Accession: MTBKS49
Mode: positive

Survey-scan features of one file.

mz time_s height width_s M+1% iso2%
297.085 108 7.0e1 8 - -
287.969 108 4.9e1 6 - -
368.981 108 4.1e1 7 - -
216.983 109 7.6e1 7 - -
939.180 109 4.6e1 5 - -
185.962 109 3.9e1 3 - -
385.130 109 3.8e1 3 - -
290.975 109 8.9e1 6 - -
305.996 109 7.3e1 4 - -
307.981 109 3.9e1 6 - -
366.979 110 8.3e1 7 - -
220.962 110 6.3e1 6 - -
143.997 110 5.3e1 6 - -
165.054 110 1.5e2 6 - -
294.975 110 1.2e2 6 - -
613.165 110 1.0e2 6 23 -
136.075 110 7.8e1 5 - -
189.957 110 6.9e1 8 - -
219.975 110 5.8e1 7 - -
482.102 110 4.8e1 4 - -
213.975 111 1.7e2 6 - -
290.978 111 9.6e1 5 - -
308.086 111 9.3e1 6 - -
218.966 111 9.1e1 6 - -
484.119 111 8.9e1 4 - -
285.978 111 8.7e1 3 - -
257.005 111 7.6e1 4 - -
418.862 111 6.4e1 5 - -
420.855 111 6.1e1 5 - -
416.853 111 5.3e1 5 - -
414.856 111 4.8e1 3 - -
419.856 111 4.6e1 6 - -
355.069 111 3.9e1 3 - -
147.048 111 3.5e1 6 - -
241.154 111 9.0e1 9 - -
417.858 111 6.0e1 5 - -
322.992 111 5.7e1 6 - -
226.990 111 4.9e1 4 - -
199.940 111 4.4e1 4 - -
344.911 111 3.8e1 5 - -
